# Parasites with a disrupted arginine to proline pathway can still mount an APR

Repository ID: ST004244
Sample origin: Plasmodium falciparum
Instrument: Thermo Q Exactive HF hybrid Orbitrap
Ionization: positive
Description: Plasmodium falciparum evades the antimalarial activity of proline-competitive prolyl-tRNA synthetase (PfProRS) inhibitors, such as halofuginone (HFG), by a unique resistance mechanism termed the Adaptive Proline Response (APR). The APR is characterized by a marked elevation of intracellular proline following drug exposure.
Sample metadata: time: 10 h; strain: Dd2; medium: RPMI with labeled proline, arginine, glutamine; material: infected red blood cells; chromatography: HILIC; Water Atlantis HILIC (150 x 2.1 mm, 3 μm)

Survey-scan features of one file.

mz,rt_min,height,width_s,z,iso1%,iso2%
132.102,7.28,2.1e6,1,-,-,-
158.027,7.28,1.3e6,3,-,-,-
216.085,7.28,7.9e5,8,-,-,-
198.185,7.29,3.2e6,3,1,1,1
731.605,7.29,2.6e6,4,1,46,9
705.589,7.29,1.6e6,4,1,43,11
729.589,7.29,1.1e6,4,1,45,-
86.096,7.29,1.0e6,7,-,-,-
318.166,7.29,6.6e5,22,-,-,-
302.195,7.29,3.9e5,6,1,17,-
194.115,7.29,3.7e5,3,-,-,-
196.169,7.30,2.5e6,3,-,-,-
100.075,7.30,2.1e6,2,-,-,-
141.000,7.30,4.2e5,1,-,-,-
118.065,7.31,4.9e5,9,-,-,-
172.133,7.31,3.6e5,8,-,-,-
102.128,7.31,7.1e5,4,-,-,-
78.173,7.32,5.7e5,2,-,-,-
130.159,7.32,4.8e5,6,-,-,-
196.169,7.32,2.5e6,3,-,-,-
187.225,7.32,8.2e5,3,-,-,-
260.123,7.32,6.5e5,4,-,-,-
100.075,7.33,2.2e6,2,-,-,-
717.589,7.33,5.7e5,4,1,41,10
198.185,7.33,3.2e6,3,-,-,-
74.096,7.33,2.7e6,2,-,-,-
636.422,7.34,1.6e6,5,1,36,8
78.173,7.35,9.0e5,4,-,-,-
124.087,7.35,7.7e5,2,1,7,-
102.128,7.35,6.1e5,2,-,-,-
78.174,7.35,5.3e5,4,-,-,-
78.285,7.35,3.9e5,2,-,-,-
184.073,7.35,1.6e6,3,1,6,-
102.128,7.36,6.8e5,2,-,-,-
226.951,7.36,5.0e5,13,-,-,-
701.557,7.37,2.1e6,4,1,43,-
124.087,7.37,7.9e5,3,1,7,-
706.581,7.37,4.5e5,4,1,13,-
658.404,7.37,4.4e5,6,1,36,7
726.057,7.37,3.8e5,4,-,-,-
141.000,7.37,4.7e5,1,-,-,-
158.027,7.38,1.2e6,3,-,-,-
74.096,7.38,2.9e6,2,-,-,-
104.107,7.38,7.5e5,1,-,-,-
198.185,7.38,2.9e6,3,-,-,-
689.557,7.38,9.5e5,3,1,47,11
158.964,7.39,1.8e6,1,-,-,-
146.165,7.39,7.2e5,2,1,10,-
187.225,7.39,8.2e5,4,-,-,-
104.107,7.39,7.3e5,2,-,-,-
74.096,7.40,2.5e6,1,-,-,-
675.541,7.40,4.4e5,3,1,47,-
144.982,7.40,4.1e5,2,-,-,-
146.165,7.40,6.3e5,2,1,11,-
118.065,7.40,3.7e5,1,-,-,-
723.539,7.41,6.3e5,4,1,45,-
100.075,7.41,1.8e6,2,-,-,-
711.539,7.41,6.4e5,3,1,44,12
141.000,7.41,4.0e5,3,-,-,-
793.542,7.42,8.5e5,4,1,46,11
124.087,7.42,5.5e5,1,-,-,-
74.096,7.42,1.7e6,2,-,-,-
269.125,7.42,3.9e5,3,-,-,-
158.959,7.42,3.8e5,4,-,-,-
697.523,7.43,1.3e6,3,1,35,9
765.510,7.43,4.2e5,3,-,-,-
159.967,7.45,1.9e6,3,-,-,-
296.942,7.45,5.3e5,6,-,-,-
91.980,7.46,1.7e6,3,-,-,-
364.929,7.46,1.6e6,7,1,7,-
737.357,7.46,1.2e6,4,2,47,-
107.727,7.46,6.8e5,7,-,-,-
600.881,7.46,4.1e5,4,-,-,-
568.892,7.46,1.0e6,7,-,-,-
668.868,7.46,2.5e6,6,1,11,-
771.350,7.46,1.5e6,3,2,128,-
70.540,7.46,6.4e5,6,-,-,-
90.730,7.46,6.3e5,8,-,-,-
78.094,7.46,5.9e5,6,-,-,-
572.331,7.46,4.8e5,3,-,-,-
85.648,7.46,4.6e5,6,-,-,-
70.541,7.46,3.9e5,6,-,-,-
124.724,7.46,3.7e5,7,-,-,-
703.363,7.47,1.1e6,6,-,-,-
669.370,7.48,7.0e5,3,-,-,-
185.115,7.48,3.8e5,9,-,-,-
567.891,7.48,3.1e6,6,-,-,-
636.879,7.48,9.5e5,6,-,-,-
772.853,7.48,5.3e5,6,-,-,-
107.728,7.48,5.2e5,7,-,-,-
90.731,7.48,4.3e5,7,-,-,-
92.981,7.50,6.5e5,7,-,-,-
352.897,7.50,1.6e6,1,-,-,-
420.884,7.50,1.5e6,1,-,-,-
218.919,7.50,1.4e6,1,-,-,-
488.872,7.50,1.2e6,1,-,-,-
556.858,7.50,8.8e5,1,-,-,-
624.845,7.50,6.3e5,2,-,-,-
80.948,7.50,5.2e5,2,-,-,-
226.932,7.50,5.1e5,2,-,-,-
132.003,7.51,7.8e5,7,-,-,-
430.897,7.51,5.9e5,7,-,-,-
362.913,7.51,5.5e5,6,-,-,-
146.165,7.52,4.6e5,9,-,-,-
226.972,7.52,4.2e5,2,-,-,-
198.185,7.53,1.8e6,3,-,-,-
100.075,7.53,1.4e6,3,-,-,-
158.960,7.53,4.3e5,4,-,-,-
100.075,7.55,1.4e6,1,-,-,-
102.128,7.55,8.3e5,5,-,-,-
226.945,7.56,1.5e6,5,-,-,-
196.169,7.57,1.8e6,4,-,-,-
100.075,7.58,1.8e6,3,-,-,-
170.100,7.58,1.1e6,1,-,-,-
236.071,7.60,1.2e6,9,-,-,-
158.027,7.60,1.2e6,6,-,-,-
80.131,7.60,1.6e6,1,-,-,-
99.091,7.60,3.6e5,3,-,-,-
164.930,7.61,5.9e5,2,-,-,-
162.050,7.61,3.6e5,3,-,-,-
118.086,7.61,4.6e5,8,-,-,-
660.420,7.61,4.1e5,3,1,28,-
80.131,7.61,2.4e6,2,-,-,-
74.096,7.62,3.0e6,5,-,-,-
442.049,7.62,3.7e5,4,1,12,-
306.074,7.63,2.1e6,5,1,8,-
374.062,7.63,4.7e5,3,1,10,-
80.131,7.63,3.2e6,3,1,6,-
238.087,7.63,5.7e5,3,-,-,-
74.096,7.64,3.4e6,2,-,-,-
158.027,7.64,1.4e6,2,1,7,-
141.000,7.64,4.7e5,15,-,-,-
100.075,7.65,2.1e6,4,-,-,-
186.912,7.65,1.8e6,8,-,-,-
504.866,7.65,1.4e6,8,-,-,-
526.848,7.65,1.2e6,4,1,5,4
458.861,7.65,1.1e6,8,1,6,-
662.823,7.65,5.4e5,3,1,6,-
572.853,7.65,4.3e5,5,-,-,-
730.810,7.65,4.1e5,3,-,-,-
436.879,7.66,2.3e6,8,1,6,3
390.873,7.66,1.8e6,7,1,4,3
594.835,7.66,9.0e5,5,1,7,-
144.982,7.66,4.7e5,7,-,-,-
646.806,7.66,4.7e5,7,-,-,-
368.891,7.67,1.9e6,8,1,5,-
578.819,7.67,7.7e5,7,-,-,-
183.974,7.68,3.6e5,7,-,-,-
306.870,7.69,2.6e6,7,-,-,-
442.845,7.69,2.3e6,7,1,3,3
100.075,7.69,2.3e6,2,-,-,-
404.847,7.69,1.9e6,6,-,-,-
124.938,7.69,1.6e6,3,-,-,-
510.832,7.69,1.4e6,7,1,5,-
102.128,7.69,8.2e5,5,-,-,-
516.798,7.69,7.1e5,5,-,-,-
494.816,7.69,6.6e5,6,-,-,-
616.357,7.69,6.6e5,4,1,39,-
448.811,7.69,4.6e5,6,-,-,-
442.259,7.69,3.5e5,4,2,59,-
352.875,7.69,2.9e6,7,-,-,-
170.100,7.69,1.6e6,2,-,-,-
426.829,7.69,1.3e6,6,-,-,-
278.922,7.69,1.0e6,8,-,-,-
684.344,7.69,6.9e5,3,1,34,7
244.896,7.69,5.8e5,6,-,-,-
584.785,7.69,5.0e5,6,-,-,-
140.068,7.69,4.4e5,6,-,-,-
420.863,7.69,4.2e5,6,-,-,-
382.865,7.69,3.1e6,5,-,-,-
194.115,7.69,1.4e6,3,1,9,-
118.123,7.69,7.2e5,5,-,-,-
502.824,7.69,6.1e5,5,-,-,-
330.893,7.69,5.5e5,6,-,-,-
288.289,7.69,5.4e5,14,-,-,-
240.924,7.69,4.8e5,7,-,-,-
524.806,7.70,4.4e5,5,-,-,-
124.938,7.70,1.5e6,3,-,-,-
158.027,7.70,1.0e6,4,-,-,-
546.788,7.70,3.7e5,5,-,-,-
198.185,7.71,3.2e6,21,-,-,-
124.087,7.71,8.2e5,11,-,-,-
196.169,7.71,2.3e6,17,-,-,-
100.075,7.72,2.3e6,2,-,-,-
102.128,7.72,8.3e5,2,-,-,-
144.982,7.72,6.5e5,5,-,-,-
130.159,7.72,5.9e5,18,-,-,-
152.048,7.73,1.2e6,1,-,-,-
90.073,7.73,1.1e6,2,-,-,-
106.086,7.74,5.1e5,6,-,-,-
104.070,7.74,2.5e6,2,1,6,3
86.060,7.74,6.6e5,2,-,-,-
288.022,7.75,1.2e6,3,1,2,-
152.048,7.75,1.5e6,2,-,-,-
124.938,7.75,1.1e6,2,-,-,-
148.034,7.75,8.9e5,3,1,7,-
87.044,7.75,8.7e5,3,-,-,-
284.009,7.75,6.7e5,3,1,6,-
544.337,7.75,6.6e5,3,1,28,7
294.938,7.76,1.9e6,2,-,-,-
